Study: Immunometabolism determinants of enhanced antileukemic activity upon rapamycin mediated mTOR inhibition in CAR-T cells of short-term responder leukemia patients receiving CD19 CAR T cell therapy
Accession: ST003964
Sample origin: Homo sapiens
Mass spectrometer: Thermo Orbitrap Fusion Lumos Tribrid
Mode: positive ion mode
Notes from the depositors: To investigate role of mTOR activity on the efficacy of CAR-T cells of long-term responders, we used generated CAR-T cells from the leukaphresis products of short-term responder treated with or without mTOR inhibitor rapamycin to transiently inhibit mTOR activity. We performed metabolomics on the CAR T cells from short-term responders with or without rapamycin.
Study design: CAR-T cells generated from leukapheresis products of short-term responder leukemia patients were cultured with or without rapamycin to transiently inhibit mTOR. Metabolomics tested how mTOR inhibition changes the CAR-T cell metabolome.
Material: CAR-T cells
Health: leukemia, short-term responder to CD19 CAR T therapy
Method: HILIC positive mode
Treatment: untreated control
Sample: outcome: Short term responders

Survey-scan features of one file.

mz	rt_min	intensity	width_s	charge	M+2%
342.999	0.13	1.6e5	8	-	-
100.112	0.13	1.2e5	55	-	-
121.966	0.14	6.8e5	5	-	-
165.983	0.14	2.5e5	55	-	-
199.180	0.14	1.8e5	55	-	-
158.012	0.15	3.6e5	13	-	-
126.972	0.15	1.4e5	54	-	-
348.070	0.16	2.6e5	14	-	-
200.023	0.16	2.1e5	14	-	-
368.982	0.16	1.1e5	17	-	-
165.051	0.17	4.8e5	15	-	-
184.073	0.17	1.5e5	15	-	-
360.362	0.17	1.4e5	55	-	-
280.191	0.17	1.2e5	29	-	-
183.062	0.18	2.4e5	14	-	-
154.977	0.18	1.5e5	11	-	-
184.003	0.18	1.4e5	14	-	-
280.954	0.18	1.3e5	12	-	-
121.966	0.19	1.1e6	3	-	-
373.963	0.19	1.3e5	21	-	-
196.004	0.19	1.2e5	17	-	-
103.955	0.20	9.9e5	9	-	-
154.005	0.20	1.4e5	9	-	-
144.988	0.21	2.4e5	16	-	-
103.131	0.22	7.4e5	2	-	-
81.045	0.22	6.7e5	4	-	-
144.975	0.22	1.9e5	8	-	-
200.128	0.22	1.4e5	54	-	-
230.175	0.22	1.2e5	56	-	-
204.995	0.23	1.3e5	18	-	-
130.159	0.25	1.3e6	7	-	-
100.076	0.25	7.4e5	7	-	-
168.983	0.25	2.7e5	55	-	-
103.131	0.26	7.8e5	8	-	-
156.138	0.26	1.7e5	55	-	-
111.055	0.26	1.4e5	48	-	-
94.065	0.26	1.2e5	25	-	-
153.139	0.26	1.2e5	45	-	-
103.955	0.28	8.5e5	3	-	-
274.165	0.29	1.3e5	55	-	-
130.159	0.30	1.2e6	4	-	-
97.076	0.32	4.1e5	12	-	-
81.045	0.34	7.2e5	6	-	-
210.009	0.35	4.5e5	54	-	-
139.123	0.38	6.4e5	25	-	-
113.060	0.38	1.4e5	10	-	-
142.123	0.38	1.3e5	55	-	-
231.124	0.38	1.3e5	21	-	-
167.999	0.39	1.1e5	18	-	-
230.004	0.40	2.3e5	38	-	-
84.064	0.40	1.5e5	41	-	-
408.223	0.40	1.1e5	52	-	-
121.966	0.41	1.2e6	14	-	-
81.045	0.41	7.1e5	4	-	-
146.987	0.41	1.3e5	12	-	-
144.989	0.42	3.0e5	11	-	-
415.212	0.43	3.1e5	55	-	-
121.966	0.45	1.1e6	3	-	-
138.091	0.45	5.2e5	30	-	-
125.090	0.47	1.8e5	57	-	-
256.176	0.47	1.4e5	11	-	-
253.021	0.48	1.2e6	55	1	-
166.097	0.48	7.4e5	61	-	-
218.154	0.48	1.5e5	41	-	-
548.327	0.48	1.4e5	22	-	-
496.420	0.49	1.2e5	55	-	-
110.060	0.49	1.1e5	54	-	-
228.020	0.50	6.1e5	55	-	-
123.964	0.50	5.9e5	27	-	-
230.140	0.50	3.4e5	56	-	-
272.150	0.50	1.6e5	55	-	-
103.131	0.51	8.1e5	12	-	-
181.170	0.51	1.1e5	27	-	-
196.144	0.52	1.6e5	40	-	-
570.457	0.52	1.1e5	54	-	-
378.212	0.54	1.2e5	42	-	-
141.091	0.54	1.1e5	25	-	-
139.123	0.56	6.3e5	8	-	-
105.954	0.56	6.1e5	35	-	-
145.979	0.56	3.4e5	55	-	-
191.154	0.56	1.7e5	47	-	-
512.415	0.56	1.3e5	31	-	-
81.045	0.58	6.9e5	6	-	-
144.975	0.59	2.4e5	14	-	-
138.091	0.60	5.1e5	35	1	-
131.162	0.60	1.6e5	52	-	-
211.993	0.61	4.5e5	54	1	-
99.055	0.61	2.6e5	55	-	-
169.966	0.61	1.7e5	52	-	-
148.097	0.62	6.2e5	56	-	-
220.170	0.62	1.7e5	43	-	-
144.987	0.63	3.1e5	25	-	-
99.044	0.63	1.5e5	47	-	-
102.131	0.63	1.5e5	18	-	-
156.113	0.64	4.8e5	56	-	-
100.076	0.65	6.8e5	3	-	-
266.925	0.65	3.8e5	42	-	-
251.185	0.65	2.1e5	63	-	-
454.425	0.65	2.0e5	57	-	-
187.957	0.65	1.9e5	22	-	-
364.142	0.65	1.3e5	48	-	-
81.045	0.66	7.6e5	8	-	-
116.107	0.66	2.5e5	68	-	-
137.071	0.66	1.2e5	55	-	-
392.228	0.66	1.2e5	44	-	-
103.131	0.69	9.7e5	11	-	-
100.076	0.71	7.2e5	2	-	-
208.999	0.71	2.1e5	54	-	-
227.009	0.71	1.6e5	41	-	-
211.997	0.71	1.3e5	24	-	-
147.984	0.72	9.5e5	61	-	-
268.923	0.72	3.1e5	50	-	-
344.228	0.72	1.6e5	32	-	-
222.149	0.72	1.4e5	55	-	-
123.964	0.73	6.1e5	7	-	-
144.990	0.76	3.1e5	7	-	-
196.126	0.76	1.3e5	15	-	-
197.128	0.76	1.1e5	12	-	-
100.076	0.77	7.8e5	9	-	-
250.025	0.77	6.0e5	55	-	-
97.076	0.77	5.0e5	33	-	-
310.919	0.77	2.3e5	45	-	-
399.251	0.77	2.1e5	55	-	-
154.086	0.77	1.2e5	51	-	-
247.094	0.78	5.7e5	55	-	-
335.011	0.78	1.7e5	3	-	-
209.154	0.78	1.6e5	55	-	-
397.963	0.79	1.8e5	54	-	-
164.007	0.79	1.4e5	35	-	-
230.248	0.79	1.1e5	18	-	-
185.959	0.80	4.0e5	5	-	-
233.915	0.80	2.4e5	5	-	-
235.913	0.80	2.0e5	5	-	-
268.998	0.80	1.5e5	4	-	-
103.131	0.82	1.0e6	6	-	-
289.257	0.82	4.3e5	56	-	-
125.071	0.82	3.8e5	55	-	-
212.991	0.82	1.5e5	55	-	-
193.122	0.84	1.2e5	55	-	-
336.202	0.85	1.5e5	41	-	-
507.300	0.85	1.2e5	14	-	-
193.006	0.86	1.9e5	50	-	-
272.186	0.86	1.2e5	38	-	-
200.237	0.87	1.3e5	15	-	-
144.993	0.87	1.1e5	11	-	-
290.160	0.88	1.9e5	56	-	-
100.076	0.89	7.6e5	20	-	-
123.100	0.89	4.5e5	68	-	-
254.018	0.89	3.6e5	55	-	-
97.040	0.89	1.8e5	56	-	-
337.143	0.89	1.2e5	47	-	-
304.176	0.89	1.1e5	34	-	-
181.134	0.90	1.2e5	15	-	-
346.131	0.90	1.2e5	16	-	-
102.131	0.91	1.6e5	26	-	-
244.191	0.92	2.8e5	55	-	-
124.076	0.92	1.9e5	56	-	-
157.170	0.92	1.6e5	36	-	-
270.243	0.92	1.4e5	25	-	-
492.323	0.93	8.7e5	3	1	-
419.235	0.93	2.9e5	3	-	-
279.093	0.93	2.5e5	56	-	-
102.132	0.93	1.4e5	5	-	-
270.279	0.93	1.1e5	32	-	-
363.172	0.94	1.6e5	3	-	-
146.987	0.94	1.5e5	17	-	-
258.206	0.94	1.5e5	54	-	-
721.506	0.97	7.0e5	3	1	-
776.232	0.97	6.2e5	5	1	-
684.203	0.97	4.7e5	4	-	-
685.203	0.97	3.6e5	3	-	-
850.250	0.97	3.6e5	3	1	79
607.392	0.97	3.4e5	3	-	-
147.977	0.97	2.1e5	9	-	-
213.113	0.97	2.0e5	56	-	-
108.081	0.97	1.8e5	13	-	-
73.717	0.97	1.6e5	2	-	-
526.431	0.97	1.3e5	6	-	-
698.498	0.98	1.0e6	3	1	-
415.037	0.98	7.3e5	3	1	-
359.028	0.98	2.6e5	5	-	-
670.469	0.98	2.1e5	3	-	-
109.076	0.98	1.7e5	48	-	-
702.213	0.99	1.1e6	4	1	51
281.051	0.99	1.0e6	3	-	-
391.284	0.99	7.2e5	4	-	-
322.078	0.99	6.4e5	4	1	-
430.089	0.99	3.0e5	5	-	-
170.118	0.99	2.8e5	68	-	-
551.631	0.99	2.0e5	12	-	-
388.255	0.99	1.7e5	3	-	-
136.112	0.99	1.6e5	58	-	-
70.923	1.00	1.3e6	5	-	-
72.705	1.00	1.3e6	5	-	-
105.954	1.00	6.1e5	27	-	-
429.089	1.00	6.1e5	6	-	-
70.924	1.00	5.5e5	3	-	-
72.816	1.00	3.9e5	3	-	-
282.051	1.00	3.1e5	4	-	-
682.481	1.00	2.9e5	5	-	-
